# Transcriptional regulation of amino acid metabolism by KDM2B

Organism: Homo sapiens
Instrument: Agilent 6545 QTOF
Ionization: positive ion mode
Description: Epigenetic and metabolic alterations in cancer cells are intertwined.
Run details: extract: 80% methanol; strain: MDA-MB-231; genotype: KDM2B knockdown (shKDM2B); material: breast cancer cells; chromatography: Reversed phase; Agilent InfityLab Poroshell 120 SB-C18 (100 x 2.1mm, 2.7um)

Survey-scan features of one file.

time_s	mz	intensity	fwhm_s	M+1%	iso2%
541	481.2104	4.5e5	4	23	-
541	364.2316	2.9e5	12	21	-
541	336.2011	2.4e5	12	18	-
542	107.0524	3.6e5	5	-	-
542	121.0678	2.6e5	4	-	-
544	362.2161	4.0e5	15	20	-
545	281.2534	4.9e5	6	55	-
545	204.1013	4.0e5	4	-	-
545	334.1848	3.8e5	16	16	-
545	295.9285	2.3e5	7	55	-
545	421.3769	1.4e5	6	55	-
545	369.2338	1.6e5	4	-	-
546	474.7443	2.0e5	4	60	-
546	699.3566	1.7e5	4	67	-
547	333.2065	3.0e5	4	32	-
547	130.1588	2.1e5	123	-	-
547	648.3801	2.1e5	5	25	-
547	575.1296	7.3e5	4	27	13
547	352.2324	3.2e5	15	18	-
548	257.0911	3.0e5	6	-	-
548	169.1220	2.6e5	6	-	-
549	381.1111	6.7e5	5	-	-
550	315.7798	2.5e5	4	-	-
550	276.0645	8.3e5	5	-	-
550	107.0858	5.8e5	6	-	-
550	245.0463	5.2e5	5	-	-
550	117.1021	3.6e5	90	-	-
550	261.1001	3.5e5	5	-	-
550	229.0742	2.9e5	4	-	-
550	436.4330	2.5e5	108	-	-
550	248.2023	2.3e5	4	-	-
550	188.1325	1.8e5	3	-	-
551	190.1798	1.2e6	6	-	-
551	278.1932	9.6e5	5	13	-
551	189.1288	7.6e5	5	-	-
551	233.1900	5.9e5	6	-	-
551	277.1968	5.0e5	6	-	-
551	81.0704	4.6e5	6	12	-
551	94.0416	2.8e5	5	-	-
551	360.2369	2.2e5	12	17	-
551	300.1801	1.5e5	16	-	-
551	139.0750	1.5e5	40	-	-
551	320.2058	1.5e5	16	-	-
551	292.2093	1.4e5	3	-	-
552	250.1279	1.5e5	9	-	-
552	166.9846	2.4e5	5	-	-
552	291.2691	2.4e5	6	51	-
552	290.1591	2.4e5	33	-	-
552	209.2007	2.1e5	7	-	-
552	236.1485	1.7e5	13	-	-
553	515.1686	8.2e5	5	26	-
553	172.9765	7.1e5	203	-	-
553	215.0697	6.8e5	9	-	-
553	295.2487	2.6e5	4	49	-
553	86.0605	2.4e5	6	-	-
553	290.1950	2.0e5	4	-	-
554	86.0969	2.1e5	6	-	-
554	303.2270	3.0e5	6	-	-
554	440.1472	1.5e5	4	-	-
555	936.1562	3.3e5	6	138	-
555	453.3417	2.5e5	5	24	-
555	276.5815	1.7e5	5	53	-
555	324.2696	1.5e5	8	29	-
556	444.2813	1.0e6	4	23	-
556	562.2985	8.8e5	5	-	-
556	562.4979	7.4e5	5	-	-
556	562.0974	5.4e5	5	-	-
556	562.7000	4.0e5	5	-	-
556	169.0854	2.4e5	8	-	-
556	173.1168	1.5e5	20	-	-
557	608.3850	1.3e6	4	28	7
557	702.6217	1.2e6	5	50	-
557	761.1938	1.1e6	4	37	19
557	381.6016	9.3e5	4	-	-
557	313.2086	8.3e5	4	32	-
557	702.3702	7.9e5	6	111	-
557	720.3739	5.8e5	4	109	-
557	562.8997	2.6e5	5	-	-
557	468.7492	2.0e5	4	-	-
557	304.6956	1.8e5	4	33	-
557	218.1744	1.7e5	10	-	-
557	224.1275	1.4e5	367	-	-
557	426.1685	8.1e5	5	22	-
557	398.1378	2.8e5	5	22	-
557	403.0925	1.5e5	5	-	-
558	428.3853	1.2e6	6	55	-
558	745.7117	2.9e5	5	101	-
559	103.0755	1.0e6	189	-	-
559	222.2059	3.6e5	5	-	-
559	809.0805	2.2e5	4	114	-
560	290.5972	3.7e5	9	66	-
560	262.2006	3.3e5	6	-	-
560	155.1174	2.8e5	18	-	-
560	229.1906	2.2e5	8	-	-
560	435.3928	1.7e5	7	48	-
562	515.1684	9.8e5	7	26	-
562	302.2565	5.9e5	4	34	-
563	355.2198	4.1e5	5	34	-
564	262.1644	2.9e5	6	-	-
564	316.1751	1.1e6	5	16	-
